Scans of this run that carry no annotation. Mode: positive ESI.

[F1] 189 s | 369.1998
166.0836:39 188.9576:22 208.0945:63 226.1054:100 243.9392:27 245.0248:42 245.9755:30 252.0881:32 329.0028:21 331.9567:24 338.6786:21 340.0142:21 348.0043:25 349.0028:26

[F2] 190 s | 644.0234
185.1013:11 220.0677:11 235.0596:12 287.8352:10 518.0117:12 534.2607:13 562.0124:17 563.0042:11 582.0132:14 602.0208:53 609.2053:11 617.9716:12 640.9962:100 641.4982:35

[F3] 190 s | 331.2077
86.0993:15 93.0697:9 133.0635:9 149.0607:19 190.0118:12 222.1222:10 225.0890:14 247.0463:11 261.0477:9 267.1074:12 268.0585:9 282.9478:9 329.1872:29 331.2039:100

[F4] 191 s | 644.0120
227.9169:2 246.9194:2 269.9288:2 459.9890:2 518.0051:3 558.5114:2 582.0078:2 602.0228:8 604.0315:2 641.0001:32 641.2625:2 641.3010:2 641.4980:9 644.0099:100

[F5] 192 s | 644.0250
188.0537:14 189.8647:16 287.9455:18 520.0213:14 538.0672:15 541.9990:19 548.7001:14 578.9355:14 579.5147:14 602.0226:51 603.0214:29 622.0416:23 641.0018:100 641.5099:27

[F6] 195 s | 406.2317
84.0461:15 86.0990:8 169.1295:13 213.1555:100 241.1529:70 248.1078:8 338.2108:11 339.2261:17 344.2105:9 355.0008:8 362.2068:10 377.1936:9 399.1722:9 406.2324:18

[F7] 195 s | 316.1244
107.0462:11 133.0637:100 145.0663:14 149.0616:38 150.0612:14 160.0529:10 165.0538:17 224.0316:10 235.0926:10 256.0649:9 280.1005:11 297.0729:10 297.1092:40 297.6801:11

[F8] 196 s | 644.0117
170.0607:3 317.9974:3 331.9639:3 340.8495:3 475.0718:4 518.0147:3 524.4931:2 562.0097:5 602.0195:13 640.9236:3 641.0021:30 641.5089:11 641.9678:2 644.0098:100

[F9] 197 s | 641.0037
285.1231:16 343.1709:31 344.1680:100 345.1752:41 375.0937:17 395.0498:15 541.9915:24 602.0258:80 602.1929:15 622.0113:21 629.2264:17 637.3232:30 638.3229:30 641.0027:60

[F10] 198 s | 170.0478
91.0569:15 103.0519:7 105.0699:100 106.0745:15 115.0558:5 116.9986:9 130.0054:6 133.0605:10 145.0312:4 170.0477:65

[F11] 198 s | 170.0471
91.0506:11 105.0701:100 106.0722:9 108.9616:6 123.1156:4 129.9866:8 133.0662:7 148.0192:5 165.9663:9 170.0467:37

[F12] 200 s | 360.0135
136.0774:34 150.0918:37 163.0812:27 199.1088:33 232.1540:26 245.1152:45 247.0846:29 273.1890:100 310.0145:31 317.2340:32 325.1974:26 344.2708:57 346.2499:33 356.8779:27

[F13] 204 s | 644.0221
177.0109:10 228.0209:10 254.9339:10 346.1724:10 444.3502:13 455.9938:16 540.3412:11 570.3867:10 602.0241:59 603.0105:12 637.9610:11 641.0009:100 641.5142:14 641.9907:14

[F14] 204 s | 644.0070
145.0583:2 192.9854:2 250.9597:3 260.1530:2 338.1018:2 413.9785:3 562.0090:4 602.0220:16 622.0411:3 637.9697:3 641.0023:30 641.5012:5 642.2225:3 644.0105:100

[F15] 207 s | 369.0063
120.9778:63 193.0859:51 227.9193:52 244.1096:49 269.0132:44 269.9370:73 290.9266:53 307.0019:65 317.9960:60 327.9720:49 327.9982:63 336.7137:60 349.0032:100 355.1737:47

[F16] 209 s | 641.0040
163.1079:9 229.0916:11 245.0167:10 384.0392:11 393.9653:15 403.9052:11 449.2198:15 485.2460:11 486.1649:13 515.3235:12 518.0115:10 602.0274:36 639.2828:11 641.0038:100

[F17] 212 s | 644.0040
203.0665:3 212.9115:4 267.9475:3 271.9374:2 349.9793:3 391.9692:3 592.9616:2 602.0204:11 637.5592:3 639.9755:3 641.0033:34 641.5151:8 642.0135:3 644.0111:100

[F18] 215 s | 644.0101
135.0027:3 259.1395:3 282.2267:3 532.1025:4 539.9932:3 542.0115:3 553.3115:2 599.9694:2 602.0168:10 603.0185:3 640.9973:15 641.3141:4 641.5016:3 644.0114:100

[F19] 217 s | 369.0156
138.0516:28 206.0724:32 212.9144:68 234.9175:29 243.9348:39 245.9377:39 247.9308:63 282.0974:29 297.9906:50 342.6698:36 349.0021:100 357.0224:35 358.0132:44 360.0085:69

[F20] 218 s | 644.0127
316.0192:6 431.0317:8 464.2444:6 518.0125:6 542.0232:8 562.0035:6 582.0102:10 602.0226:39 622.2828:6 637.9751:8 640.9951:46 641.5078:10 642.5031:6 644.0124:100

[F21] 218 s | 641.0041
205.0364:11 206.9705:14 248.9245:14 331.9485:17 373.1208:12 424.5051:14 454.8339:12 495.2907:13 517.9988:16 521.9958:14 582.0126:19 585.1504:22 602.0317:64 641.0030:100

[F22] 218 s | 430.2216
189.0834:10 204.9682:9 221.0783:8 291.1895:15 332.0206:9 368.0479:9 384.1969:12 410.1145:10 412.0174:12 412.0546:10 412.2139:24 413.2094:10 420.4869:9 430.2246:100

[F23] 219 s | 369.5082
247.9282:100 297.9891:62 309.9512:46 313.9398:50 316.9691:42 322.1821:40 325.1168:49 327.9955:48 331.9374:43 347.0240:40 347.1087:40 348.0085:74 349.0020:44 356.9566:46

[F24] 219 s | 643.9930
151.0723:7 245.9270:8 252.1447:8 353.9628:8 414.5048:8 429.7917:7 534.3189:8 582.0107:10 602.0193:38 603.0186:8 622.0212:11 641.0009:100 641.5016:22 642.0058:7

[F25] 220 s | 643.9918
158.9673:13 254.9228:14 268.2314:13 455.9862:17 466.2230:12 518.0087:12 540.0254:18 602.0164:49 622.0285:13 640.9967:100 641.1917:15 641.2479:20 641.5045:36 641.9994:31

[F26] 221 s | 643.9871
287.9553:8 291.3137:8 298.9891:8 309.1875:14 337.1974:9 372.9704:12 455.2492:8 522.5220:8 537.0315:9 589.7530:8 602.0183:48 641.0025:100 641.3173:8 641.5011:33

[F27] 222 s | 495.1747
119.0488:10 130.0646:100 131.0657:13 149.0610:10 151.9829:9 213.9781:11 266.0159:13 333.1346:10 408.7347:10 432.0100:13 441.1953:11 471.0121:14 475.1385:11 477.1719:11

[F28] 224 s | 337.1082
127.0170:4 204.0438:11 219.0764:5 235.9798:5 247.0240:5 262.0710:5 266.1195:5 292.3224:5 294.9064:4 311.9217:5 313.8137:8 315.0931:5 332.2106:4 337.1040:100

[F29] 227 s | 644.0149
83.0553:6 289.3150:5 301.1497:6 330.1534:6 332.9458:6 509.5242:5 538.0599:6 594.3405:21 602.0209:24 622.0279:6 640.3713:6 640.9948:6 641.5120:8 644.0125:100

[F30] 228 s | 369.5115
196.9435:24 204.9724:30 212.9127:20 247.9266:45 254.9251:28 267.9370:20 269.9274:22 297.9930:46 318.9834:21 329.0052:26 348.0108:31 348.9993:100 353.2065:20 358.0059:28

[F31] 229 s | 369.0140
120.9804:58 156.9245:50 179.1185:64 229.9220:70 243.9373:66 244.9284:56 271.9284:100 289.1718:50 297.9870:95 317.9981:80 323.1614:55 349.0043:56 355.9485:67 358.0116:73

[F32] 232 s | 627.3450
150.0886:4 166.0881:4 184.0957:7 245.9372:7 287.9418:5 291.1691:10 292.9247:4 309.1762:5 457.0192:4 542.0075:4 593.3243:5 623.0226:5 624.0332:100 625.0444:22

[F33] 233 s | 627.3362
126.0913:5 184.0932:6 243.9365:4 288.9380:6 291.1694:11 309.1861:8 540.0062:4 542.0065:5 543.0125:4 560.0147:4 623.0290:8 623.9346:5 624.0291:100 625.0432:25

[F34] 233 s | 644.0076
167.0745:7 275.9383:6 289.9792:6 310.9977:6 459.9837:6 582.0151:7 602.0336:12 622.0182:6 640.7134:6 641.0074:31 641.5034:15 641.5563:7 642.0010:6 644.0107:100

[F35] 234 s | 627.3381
83.0886:3 184.0962:6 247.9303:4 254.9219:3 291.1677:6 309.1757:10 393.9782:3 542.0008:4 560.0205:5 622.0132:3 623.0133:4 624.0348:100 625.0347:14 627.3397:4

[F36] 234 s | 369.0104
246.9245:30 247.9287:100 258.9384:31 265.1124:27 279.9737:29 296.9307:26 313.9436:30 328.9984:29 335.1834:32 348.3551:27 348.9969:41 355.9510:26 360.2969:27 367.1583:28

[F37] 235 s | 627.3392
166.0863:9 184.0956:16 245.9339:5 247.9311:8 267.9449:6 287.9463:7 291.1546:5 309.1800:17 393.9703:5 479.9922:6 542.0017:5 623.0352:9 624.0344:100 625.0278:25

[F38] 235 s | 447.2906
86.0983:7 205.9197:8 291.1899:12 308.0926:8 313.0952:11 315.1201:7 323.3634:9 333.1231:9 337.2094:8 370.0723:7 402.8409:9 403.2098:9 403.8861:7 447.2932:100

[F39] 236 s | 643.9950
335.0787:17 335.1930:18 367.9677:17 424.9933:19 468.2489:19 519.9955:28 574.1500:19 594.3398:18 595.3253:17 602.0266:70 603.0259:29 622.0245:26 641.0121:100 641.5031:36

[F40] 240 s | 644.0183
186.9607:2 291.1625:3 293.0094:2 374.9233:2 413.3264:2 458.2843:2 557.2255:2 595.2180:2 602.0246:9 622.0241:3 641.0126:11 641.5049:14 641.9947:2 644.0115:100

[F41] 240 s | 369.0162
120.9728:36 123.0120:23 243.9412:49 247.9296:100 298.9938:24 307.9826:37 311.0581:25 328.9932:33 331.9486:29 334.0412:23 348.7401:38 349.0044:60 351.9681:30 358.0036:39

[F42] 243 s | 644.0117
232.9026:4 244.9251:4 270.9300:4 327.6940:5 353.9729:5 390.7938:5 413.9786:4 492.0077:6 508.6584:5 602.0175:9 622.0330:5 641.0043:24 641.5126:12 644.0125:100

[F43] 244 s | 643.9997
232.9277:14 254.9207:15 349.8985:17 424.9907:15 429.0004:17 457.9857:17 518.0040:24 527.3111:15 582.0226:28 586.6823:15 602.0306:26 622.0394:20 641.0023:100 641.4958:22

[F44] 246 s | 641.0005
140.9909:21 293.1652:24 372.9593:26 375.1341:27 468.2384:31 492.9231:23 501.1447:24 508.7834:22 533.2571:25 540.0111:26 593.3347:23 602.0186:83 639.1997:26 641.0042:100

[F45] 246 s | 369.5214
195.8766:28 243.9279:28 247.0856:28 247.9294:61 265.9357:42 285.9372:42 296.9301:37 309.9471:31 338.6762:30 339.0023:50 348.0051:32 349.0062:100 359.9944:33 360.0109:43

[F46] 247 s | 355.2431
86.0982:14 91.0567:10 154.9928:10 169.0910:9 187.1480:11 207.0555:10 263.1397:9 290.0664:10 295.1864:10 301.0761:10 313.1947:9 328.1233:10 347.6912:14 355.2477:100

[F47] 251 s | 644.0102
115.0335:4 237.1447:4 297.2115:5 305.1025:5 337.0972:5 381.0598:5 475.9855:5 542.0098:4 588.8702:7 602.0297:23 611.3033:4 641.0063:18 641.4985:6 644.0126:100

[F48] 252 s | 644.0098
195.0156:6 308.9909:6 483.3019:8 518.0163:7 529.0282:8 539.9916:7 542.0002:9 582.0092:11 602.0159:28 612.5829:7 641.0067:22 641.5132:7 641.9993:7 644.0095:100

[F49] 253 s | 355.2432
135.1019:11 206.9266:8 207.0018:9 227.0309:11 245.1533:8 251.9340:8 252.1371:9 283.0285:8 301.0013:8 327.9591:8 329.0573:8 337.2055:10 353.1515:12 355.2470:100

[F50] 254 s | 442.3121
148.0810:13 149.1331:9 201.9220:10 225.0376:13 238.1899:11 263.0513:10 282.3408:8 323.0814:10 340.9170:9 368.6930:10 380.9038:10 412.0173:11 416.9829:9 442.3148:100

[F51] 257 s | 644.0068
154.9925:3 376.9220:2 435.4951:3 484.2489:3 578.8209:2 579.2815:2 599.9391:2 602.0258:9 603.0303:3 609.2102:3 640.9254:3 641.0009:15 641.5007:4 644.0079:100

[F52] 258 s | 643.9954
126.0852:34 171.0870:23 205.9876:33 216.9469:24 383.0390:34 497.9983:31 519.1664:25 533.1587:25 556.2040:25 582.0124:30 602.0248:100 640.9871:88 641.4740:24 641.5155:27

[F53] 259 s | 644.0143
254.9252:5 332.9365:6 377.7441:5 397.8528:6 418.2167:6 457.9990:5 477.9673:5 562.0101:6 602.0159:7 640.9987:22 641.4905:6 641.5591:7 642.1073:5 644.0094:100

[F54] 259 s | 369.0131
119.0007:44 199.8627:40 229.9219:74 254.9229:58 287.9717:49 306.9912:85 313.9416:51 335.0628:54 337.7320:50 348.4302:70 349.0035:100 353.9501:52 358.0075:92 367.1998:45

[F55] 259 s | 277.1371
81.0728:8 146.9943:11 208.9731:9 210.9783:9 218.2187:10 223.0826:9 244.1441:10 249.0651:9 255.0173:9 255.1629:9 259.1702:100 260.1705:18 268.1244:10 277.1382:45

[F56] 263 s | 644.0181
173.1416:3 393.9738:3 411.9732:3 419.4105:3 468.7112:3 540.7197:3 602.0334:11 603.0242:4 618.0215:3 641.0053:20 641.2031:3 641.4950:4 641.5348:3 644.0116:100

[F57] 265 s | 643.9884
186.9574:18 254.9903:20 270.9796:18 331.9884:27 337.2022:18 392.2240:18 592.5033:19 602.0214:42 608.4404:18 627.2340:18 641.0028:100 641.5088:24 642.0138:25 642.3455:17

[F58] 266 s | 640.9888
118.9929:20 190.1268:28 190.8506:20 204.9693:25 227.0634:21 300.0546:25 320.8621:21 384.8767:25 541.2662:21 579.2800:20 582.0112:21 582.9838:19 602.0231:100 622.0668:21

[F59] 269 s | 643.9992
247.9318:6 312.0262:6 372.8377:5 394.9061:8 479.7453:5 485.9226:8 528.5230:5 551.4296:7 555.5751:5 565.2114:5 602.0207:5 603.0229:6 641.0053:28 644.0074:100

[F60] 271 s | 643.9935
247.0749:11 273.1226:12 342.1737:11 343.1322:11 471.1808:10 495.5918:10 534.5435:12 559.0347:13 582.0184:15 602.0157:33 622.0273:22 641.0071:100 641.4996:34 642.0018:17

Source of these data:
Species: Homo sapiens
MS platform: impact
Preparation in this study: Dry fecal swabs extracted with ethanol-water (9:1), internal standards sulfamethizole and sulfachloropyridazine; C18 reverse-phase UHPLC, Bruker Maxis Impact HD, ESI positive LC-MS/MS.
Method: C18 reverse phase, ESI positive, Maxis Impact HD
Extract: ethanol-water (9:1)
Time: day 24
Material: feces
Clinical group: healthy
Data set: Malawi Legume Study
MassIVE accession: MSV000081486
